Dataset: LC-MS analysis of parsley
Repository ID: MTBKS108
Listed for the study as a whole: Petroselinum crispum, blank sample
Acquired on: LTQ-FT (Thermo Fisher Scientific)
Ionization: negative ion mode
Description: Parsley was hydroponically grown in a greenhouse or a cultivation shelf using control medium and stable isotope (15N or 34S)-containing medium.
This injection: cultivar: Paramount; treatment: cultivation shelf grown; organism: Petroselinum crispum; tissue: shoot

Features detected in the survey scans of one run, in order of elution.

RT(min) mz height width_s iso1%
58.38 857.2498 7.2e4 85 -
58.38 498.2613 1.5e4 121 -
58.66 615.1710 9.0e5 53 33
58.66 451.2532 1.4e4 121 -
58.66 561.1978 8.2e3 231 -
58.96 747.0948 9.3e3 176 -
59.26 513.1398 3.1e5 73 28
59.26 327.2174 2.3e5 73 19
59.26 1174.3084 2.3e4 89 -
59.57 1115.2660 1.6e5 105 59
60.18 643.2758 3.1e6 87 40
60.18 659.2730 6.5e4 87 -
60.18 325.2016 2.8e4 123 -
60.18 560.3275 1.1e4 105 -
60.18 675.7503 9.3e3 123 -
60.41 747.2107 1.4e4 50 -
60.71 961.3688 2.2e4 87 -
61.01 485.2395 1.4e4 55 -
61.01 269.0877 9.1e3 1047 -
61.01 559.2789 5.0e3 233 -
61.62 690.9752 6.2e3 164 -
61.93 329.2329 2.9e5 73 -
61.93 579.2443 6.2e4 73 -
61.93 513.1394 3.8e4 73 31
61.93 562.9558 6.0e3 146 -
62.23 657.2555 2.3e4 91 -
62.23 261.1529 7.9e3 73 -
62.23 680.1495 5.6e3 381 -
62.53 1124.1318 5.6e3 164 -
62.84 269.0453 2.6e4 73 -
62.84 1113.2475 1.6e4 73 -
62.84 387.1140 6.3e3 1196 -
63.14 1032.4919 6.8e4 73 -
63.14 327.2172 9.3e3 128 -
63.45 675.2642 7.2e3 203 -
63.75 517.7195 6.9e3 552 -
64.06 323.1861 1.0e4 130 -
64.70 703.1655 3.7e4 112 -
65.00 526.2118 1.5e4 75 -
65.00 191.0560 7.3e3 1868 -
65.92 223.0822 1.1e4 1941 -
66.22 309.2067 6.2e4 92 17
66.22 1014.4843 3.8e4 73 -
66.22 327.2175 2.0e4 147 -
66.22 1032.4927 2.0e4 73 49
66.22 275.1684 8.2e3 203 -
66.22 563.1386 6.0e3 655 -
66.53 562.9565 5.8e3 110 -
67.45 962.2545 6.5e3 183 -
68.06 883.4166 5.6e4 55 -
68.67 329.2328 1.4e4 92 -
69.59 613.3227 2.2e4 73 -
69.59 307.1909 1.9e4 147 -
69.59 659.3265 1.2e4 73 -
69.59 614.7404 5.3e3 165 -
70.51 311.2225 2.9e4 128 -
70.51 289.1836 8.7e3 183 -
71.12 923.3121 7.1e4 147 50
71.12 1120.6344 5.1e3 110 -
71.42 967.4257 5.6e3 147 -
71.73 721.3632 8.5e5 55 37
72.64 531.2801 2.1e6 48 -
72.64 253.0929 1.1e4 103 -
72.93 721.3630 4.3e5 48 37
72.93 843.1032 2.2e4 103 -
72.93 307.1905 2.1e4 66 -
72.93 614.7418 2.1e4 85 -
72.93 560.7557 1.0e4 121 -
73.14 251.0710 3.8e6 48 17
73.14 964.8376 2.0e4 121 -
73.14 612.6484 1.8e4 66 -
73.14 519.2149 1.5e4 85 -
73.14 561.1955 1.5e4 85 -
73.14 748.6458 1.4e4 231 -
73.14 563.8376 1.4e4 103 -
73.14 520.4672 1.1e4 49 -
73.14 520.7171 9.4e3 158 -
74.36 311.2224 4.9e4 73 -
74.67 330.9791 3.5e4 55 -
74.67 394.9753 2.3e4 55 -
74.97 474.2619 1.7e5 90 -
74.97 309.2068 7.8e4 109 -
74.97 303.1993 2.1e4 72 -
75.28 687.3564 2.2e4 109 -
75.28 405.2676 1.4e4 451 -
75.28 422.2592 7.6e3 127 -
75.56 641.3529 2.1e4 72 -
76.17 529.3007 2.4e4 73 -
76.17 313.2384 5.4e3 128 -
76.79 449.2308 7.4e3 219 -
78.31 562.3143 1.6e5 55 -
78.62 612.6492 6.0e3 274 -
78.62 561.1979 5.0e3 456 -
78.92 699.3791 1.5e6 55 -
78.92 311.2225 5.6e4 55 19
79.84 476.2775 9.6e5 54 25
80.13 311.2225 6.6e4 73 -
80.74 699.3791 4.0e5 55 -
80.74 727.3907 8.3e3 92 -
81.36 421.2623 2.4e4 92 -
81.36 453.2719 1.7e4 73 -
81.36 403.2517 1.5e4 292 -
81.36 229.1807 1.3e4 55 -
81.36 357.2466 1.2e4 92 -
81.36 391.2886 1.1e4 110 -
81.36 359.2617 7.2e3 73 -
81.36 331.2342 6.2e3 92 -
81.66 435.2435 5.8e3 146 -
81.66 341.1094 5.1e3 1716 -
82.27 403.1885 2.3e4 73 -
82.27 309.2071 1.0e4 91 -
82.27 964.8366 6.6e3 714 -
82.57 431.2433 1.1e6 73 26
82.57 380.9761 6.6e4 73 -
82.57 444.9718 5.5e4 73 -
82.57 519.2146 9.4e3 73 -
82.57 843.1051 8.4e3 603 -
82.57 690.9537 6.6e3 236 -
82.57 1127.6516 6.3e3 200 -
82.57 453.2254 5.9e3 73 -
82.57 610.5694 5.6e3 165 -
82.57 748.6510 5.2e3 456 -
82.88 564.3297 7.7e5 73 -
82.88 967.4380 5.4e3 274 -
83.18 293.2119 1.2e5 73 19
83.79 520.2676 5.9e4 53 -
83.79 1031.5796 1.0e4 90 -
84.10 452.2775 5.8e5 53 -
84.10 695.4019 2.2e4 127 -
84.10 309.2068 1.7e4 72 -
84.10 562.0755 6.2e3 440 -
84.68 564.3296 1.4e6 72 31
84.68 887.4635 1.3e4 164 -
84.68 746.4068 1.2e4 55 -
84.68 403.1882 1.1e4 108 -
85.30 875.4635 5.2e4 92 46
85.30 841.4945 4.9e4 74 50
86.22 485.2753 9.4e4 74 -
86.52 291.1965 1.2e4 92 -
86.83 478.2935 5.5e4 55 -
86.83 457.2597 6.6e3 74 -
87.14 738.5063 1.0e4 368 -
87.14 614.7455 5.3e3 589 -
87.44 295.2276 1.4e5 55 -
87.44 741.4056 1.6e4 166 -
88.06 243.1963 8.7e3 92 -
88.37 822.5293 1.7e4 461 49
88.67 743.4277 6.8e3 147 -
88.98 841.4931 1.7e4 74 44
89.29 381.2641 9.1e3 92 -
89.59 392.2107 1.3e5 92 19
89.59 540.3310 1.7e4 74 -
90.21 877.4835 8.0e3 92 -
90.82 293.2122 2.3e4 74 -
91.13 494.9690 1.1e5 74 11
91.13 430.9731 1.0e5 74 8
91.44 685.3787 9.1e4 55 -
91.44 915.4932 7.3e4 74 49
91.44 821.4720 9.3e3 74 -
91.74 359.2620 7.9e3 129 -
92.05 927.4944 3.1e4 55 -
92.05 297.2437 6.7e3 129 -
92.67 577.2679 1.3e4 74 -
92.67 837.4639 1.2e4 111 -
92.67 257.2123 9.2e3 111 -
93.28 540.3299 5.2e5 92 29
93.28 1035.6642 3.1e4 74 -
93.28 480.3090 2.2e4 92 26
93.28 557.3213 1.1e4 92 -
93.28 624.2921 9.8e3 74 -
93.59 608.3144 6.9e3 74 -
93.59 964.8369 6.2e3 147 -
93.89 513.3064 3.8e5 110 -
93.89 566.3462 3.9e4 92 25
93.89 530.2994 2.7e4 74 -
94.51 725.4111 4.2e5 74 42
94.51 679.4060 3.3e5 74 41
94.51 715.3812 4.6e4 74 -
94.51 743.4172 3.2e4 92 -
94.51 854.4822 1.5e4 111 47
94.81 577.2680 8.8e4 74 29
94.81 843.1041 6.2e3 424 -
95.12 1013.5692 7.9e3 110 -
95.43 837.4601 6.7e3 92 54
95.73 663.4262 1.3e5 74 44
95.73 713.4111 2.1e4 74 37
96.04 407.2833 1.5e4 405 -
96.04 615.4060 5.6e3 276 45
96.66 650.1466 8.2e3 111 42
96.96 1011.5536 1.3e4 111 -
96.96 831.4920 8.0e3 240 40
97.27 845.4827 5.2e4 92 54
97.27 271.2277 2.4e4 92 20
97.27 637.3930 5.3e3 111 -
97.58 823.4816 5.7e4 74 -
97.58 813.4571 6.9e3 55 -
97.89 595.2889 1.2e4 184 -
98.50 727.4273 5.0e4 55 37
98.81 919.5195 3.5e5 92 58
98.81 601.3392 1.2e4 92 -
99.12 661.4108 3.9e4 92 45
99.12 575.3219 3.2e4 92 -
99.12 635.3779 1.6e4 147 -
99.12 605.1495 1.1e4 257 -
99.12 784.4491 9.3e3 294 61
99.12 802.5157 8.3e3 148 -
99.12 650.1436 5.5e3 239 -
99.43 821.4698 1.1e5 147 48
99.43 1078.7649 1.4e4 129 66
99.43 957.4929 1.3e4 148 -
99.43 570.1976 7.0e3 202 -
99.73 854.4870 1.3e4 111 63
100.04 997.5745 5.8e4 92 56
100.04 599.4096 3.7e4 92 -
100.04 1088.7965 2.8e4 275 75
100.35 480.9701 1.2e5 55 -
100.35 678.4079 2.0e4 92 -
100.35 805.5086 1.9e4 165 -
100.35 894.9482 8.1e3 256 -
100.35 836.4750 7.2e3 275 -
100.65 544.9662 3.4e5 55 11
100.65 271.2278 1.9e5 55 -
100.65 397.2547 2.7e4 201 23
100.65 649.1407 2.0e4 257 -
100.65 519.2149 1.1e4 275 -
100.65 387.1145 8.3e3 146 -
100.65 609.1477 6.8e3 91 -
100.65 557.1273 6.5e3 297 -
100.65 225.0614 5.6e3 165 -
100.96 562.0754 9.7e3 408 -
100.96 531.2479 8.9e3 219 -
100.96 562.9559 7.1e3 407 -
100.96 516.9761 6.7e3 1395 -
100.96 563.8367 6.0e3 316 -
100.96 467.2298 5.0e3 183 -
100.96 584.3467 4.9e3 128 -
101.26 807.4895 3.3e5 128 48
101.26 297.2434 1.8e4 73 -
101.26 411.2336 1.1e4 201 -
101.26 449.3115 1.0e4 260 -
101.26 421.2627 1.0e4 183 -
101.26 440.2870 8.6e3 260 -
101.26 389.2730 8.3e3 128 -
101.26 612.6527 7.9e3 353 -
101.26 429.2436 7.6e3 164 -
101.26 253.2539 7.4e3 128 -
101.26 516.2178 6.5e3 128 -
101.26 959.6921 6.3e3 147 -
101.26 677.0266 6.0e3 390 -
101.26 748.6457 5.5e3 128 -
101.56 315.2542 4.1e4 128 16
101.56 701.4034 8.8e3 128 -
101.56 844.9496 5.3e3 183 -
101.87 797.4600 7.3e4 128 -
101.87 799.4584 3.0e4 128 -
101.87 723.5247 2.1e4 128 50
101.87 824.4755 1.4e4 186 80
101.87 794.4797 1.1e4 257 -
101.87 1077.7477 6.9e3 165 -
101.87 796.4693 6.7e3 201 -
101.87 297.1528 5.0e3 241 -
102.17 849.5023 3.6e4 55 -
102.17 837.4872 9.2e3 110 -
102.17 425.2366 8.8e3 201 -
102.17 574.3206 8.2e3 146 -
102.48 299.2591 5.3e4 146 -
102.48 804.5058 3.6e4 389 -
102.48 707.5304 3.3e4 128 64
102.48 439.2836 2.6e4 241 -
102.48 573.3232 2.3e4 223 39
102.48 713.4011 2.3e4 73 -
102.48 495.3465 2.0e4 183 -
102.48 517.7197 1.0e4 292 -
102.48 399.2517 8.3e3 201 -
102.48 1120.6289 5.6e3 205 -
102.48 456.2659 5.3e3 223 -
102.78 453.2710 1.6e5 260 31
102.78 443.2422 8.5e4 223 33
102.78 657.3744 6.8e4 73 -
102.78 497.3461 3.6e4 110 -
102.78 637.3915 1.1e4 91 -
102.78 513.3040 7.3e3 242 -
102.78 519.3336 5.8e3 238 -
103.09 687.5790 3.1e4 278 52
103.09 407.2654 2.3e4 278 33
103.09 517.2598 1.4e4 315 36
103.09 537.2320 1.0e4 260 -
103.09 513.2382 9.4e3 241 40
103.09 765.5556 7.4e3 187 -
103.09 343.2826 6.4e3 95 -
103.09 424.2741 5.0e3 241 -
103.39 470.2616 6.7e4 132 29
103.39 808.4931 4.8e4 59 -
103.39 673.4081 3.9e4 114 -
103.39 505.3747 1.4e4 278 -
103.39 451.2912 1.1e4 187 31
103.39 569.3667 8.8e3 95 -
103.70 661.4109 5.8e4 77 50
103.70 615.4074 1.7e4 96 -
103.70 645.4178 1.4e4 77 -
103.70 679.4207 1.3e4 77 -
103.70 689.4040 1.2e4 77 -
104.06 697.4074 5.4e4 96 40
104.06 583.3517 1.6e4 278 39
104.06 809.5069 1.6e4 114 -
104.06 544.2803 1.3e4 169 -
104.06 527.2909 1.1e4 260 -
104.06 565.3417 8.0e3 132 -
104.06 545.2770 5.4e3 150 -
104.06 610.5680 5.4e3 311 -
104.37 944.5236 1.1e5 96 -
104.37 600.3417 2.6e4 187 36
104.37 962.2581 7.1e3 170 -
104.37 522.3661 6.4e3 223 -
104.68 704.5692 1.4e4 150 -
104.68 299.2591 9.7e3 77 -
105.61 605.1500 3.8e4 87 -
105.61 519.2165 8.3e3 69 -
